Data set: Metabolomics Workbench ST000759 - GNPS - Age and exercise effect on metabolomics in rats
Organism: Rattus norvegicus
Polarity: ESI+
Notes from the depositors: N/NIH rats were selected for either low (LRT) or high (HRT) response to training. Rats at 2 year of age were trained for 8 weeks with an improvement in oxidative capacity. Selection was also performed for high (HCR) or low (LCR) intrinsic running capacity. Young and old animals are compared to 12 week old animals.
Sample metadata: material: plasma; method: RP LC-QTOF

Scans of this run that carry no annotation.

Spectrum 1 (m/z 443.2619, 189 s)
m/z;Relative intensity
323.225;100
443.256;85
309.211;20
383.246;16
383.279;7
341.239;3

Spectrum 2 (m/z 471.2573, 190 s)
m/z;Relative intensity
471.256;100
413.266;23
328.291;19
436.292;11
454.307;5
327.292;3
323.224;3
411.292;2
454.387;1
427.391;1
351.310;1
385.199;1
189.021;1

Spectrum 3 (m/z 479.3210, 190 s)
m/z;Relative intensity
479.324;100
88.113;79
59.062;20
89.116;18
323.228;15
309.210;11
419.234;9
419.199;7
383.237;6
88.080;5
383.260;4
461.372;3
419.272;3
443.218;3

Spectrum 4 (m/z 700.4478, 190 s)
m/z;Relative intensity
700.452;100
356.290;38
641.378;27
659.288;23
517.396;16
637.444;7
665.215;5
367.276;5
184.070;4
360.191;3
599.466;3
100.111;2
367.292;2
310.299;2

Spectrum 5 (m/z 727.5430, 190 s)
m/z;Relative intensity
667.520;100
607.498;22
323.225;13
443.269;13
309.210;12
727.539;9
383.249;6
443.210;1

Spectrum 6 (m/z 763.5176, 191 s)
m/z;Relative intensity
763.514;100
309.210;29
727.540;21
635.488;19
667.533;16
653.499;15
705.452;10
703.479;9
690.453;8
727.571;7
383.243;7
703.360;6
419.214;6
401.249;4

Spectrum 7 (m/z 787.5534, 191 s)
m/z;Relative intensity
787.560;100
443.257;56
727.543;13
397.292;13
309.206;8
443.349;5
184.074;5
727.473;5
653.504;5
323.219;3
727.511;3
607.506;3
383.245;3
367.280;2

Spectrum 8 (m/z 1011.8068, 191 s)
m/z;Relative intensity
1011.809;100
667.515;81
727.544;9
309.209;7
951.710;7
383.246;3
653.501;2
635.488;2
951.678;2
401.251;2
951.789;2
621.442;2
607.498;1
667.359;1

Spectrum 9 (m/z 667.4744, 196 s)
m/z;Relative intensity
667.472;100
88.112;32
88.078;25
607.343;21
650.353;20
563.255;19
547.204;12
277.170;10
607.511;9
650.315;9
607.218;9
563.197;9
623.244;7
102.133;6

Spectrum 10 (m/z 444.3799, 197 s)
m/z;Relative intensity
444.378;100
59.063;34
324.224;7
323.224;5
311.290;5
381.380;4
315.178;3
175.925;3
88.116;2
102.128;2
427.387;2
427.295;2
384.238;2
371.174;2

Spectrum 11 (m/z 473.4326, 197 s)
m/z;Relative intensity
413.265;100
473.431;41
88.113;33
59.064;7
414.254;4
415.269;3
88.076;3
353.232;2
301.139;2
412.949;2
301.154;2
228.197;1

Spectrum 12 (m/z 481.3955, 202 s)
m/z;Relative intensity
481.400;100
88.113;45
421.281;23
420.959;17
89.115;15
398.292;12
224.060;9
421.257;8
413.259;8
169.026;8
370.053;8
89.127;7
421.232;4
90.091;2

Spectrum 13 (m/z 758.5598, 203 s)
m/z;Relative intensity
758.566;100
184.073;16
356.288;1
414.275;1
88.114;1
368.207;1
413.263;1

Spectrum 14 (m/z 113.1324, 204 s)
m/z;Relative intensity
71.015;100
85.069;71
84.997;57
81.059;56
54.039;46
95.081;30
57.043;23
53.004;23
80.052;14

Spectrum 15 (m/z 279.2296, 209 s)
m/z;Relative intensity
98.976;100
159.033;83
149.023;37
158.997;25
219.091;21
201.047;19
219.055;13
88.113;7
279.232;5
205.087;4
157.054;2
159.070;2
54.987;2
173.052;2

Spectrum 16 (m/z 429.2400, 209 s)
m/z;Relative intensity
429.241;100
341.016;13
165.089;6
147.068;2
324.982;2

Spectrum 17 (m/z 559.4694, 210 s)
m/z;Relative intensity
559.470;100
523.444;6
413.261;6
499.311;5
541.471;4
168.064;2
541.448;2
524.335;2
291.249;2
460.344;2
133.085;1
361.098;1
295.202;1
131.091;1

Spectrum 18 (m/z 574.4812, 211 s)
m/z;Relative intensity
574.474;100
557.455;98
279.230;13
277.214;12
539.449;12
473.366;8
521.430;7
521.452;4
487.388;4
557.502;3
437.338;3
475.375;2
355.293;2
345.283;2

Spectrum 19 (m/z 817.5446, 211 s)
m/z;Relative intensity
799.560;100
184.071;60
782.331;18
185.081;13
427.291;12
755.643;10
88.113;7
219.175;4
491.386;4
134.061;3
799.497;3

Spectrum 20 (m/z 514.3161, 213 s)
m/z;Relative intensity
514.318;100
413.260;18
100.110;13
119.089;10
391.314;7
335.335;7
479.372;6
415.213;4
353.329;3
88.112;2
329.206;2
167.033;1

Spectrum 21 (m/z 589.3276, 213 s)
m/z;Relative intensity
589.327;100
59.063;15
314.236;4
416.037;3
572.424;2
571.412;2
413.257;2
313.235;1
554.122;1
478.063;1
327.972;1
529.287;1
494.088;1
404.027;1

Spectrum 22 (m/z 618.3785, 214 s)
m/z;Relative intensity
618.377;100
88.112;21
573.317;4
413.254;1
600.202;1
531.263;1
355.064;1
583.167;1

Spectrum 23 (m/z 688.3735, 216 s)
m/z;Relative intensity
688.367;100
671.340;69
551.287;57
431.228;32
391.282;26
503.308;20
511.248;14
549.260;13
105.070;11
549.284;8
149.023;8
285.177;6
403.211;5
177.108;5

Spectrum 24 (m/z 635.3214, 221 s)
m/z;Relative intensity
635.325;100
579.262;19
523.201;17
467.138;7
219.174;5
163.110;3
361.093;3
279.111;3
335.169;2
271.205;2
223.050;1
215.141;1
411.074;1
241.199;1

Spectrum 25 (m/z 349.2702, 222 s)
m/z;Relative intensity
349.269;100
265.162;6
98.991;5
84.085;3
289.025;3
286.895;3
222.123;3
331.954;3
332.016;3
212.897;2
113.055;2
165.074;2
314.944;2
229.061;1

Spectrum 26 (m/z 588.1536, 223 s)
m/z;Relative intensity
477.049;100
415.038;73
326.965;68
588.158;52
135.061;40
493.088;40
553.113;27
571.134;25
388.983;18
403.037;17
481.082;16
465.042;15
341.024;6
313.232;6

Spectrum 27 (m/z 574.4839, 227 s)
m/z;Relative intensity
557.456;100
574.479;95
539.446;17
279.231;11
277.216;10
521.432;8
487.383;7
373.313;5
161.132;4
88.112;4
445.331;4
184.144;4
369.315;2
413.264;2

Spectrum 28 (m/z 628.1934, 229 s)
m/z;Relative intensity
371.102;100
355.070;98
628.195;60
445.121;30
223.064;28
266.999;22
281.051;22
341.018;21
429.088;18
297.082;8
593.158;8
207.032;8
611.168;6
241.074;3

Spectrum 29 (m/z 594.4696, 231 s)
m/z;Relative intensity
559.469;100
279.233;63
577.476;59
523.444;14
541.446;13
355.067;13
356.072;8
457.008;7
541.468;7
534.361;7
281.053;6
405.365;6
266.993;5
263.237;5

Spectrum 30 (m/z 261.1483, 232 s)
m/z;Relative intensity
98.977;100
141.007;99
200.950;79
99.980;56
141.038;44
140.970;44
220.099;41
201.093;39
160.037;35
82.997;34
174.112;24
139.006;22
244.112;14
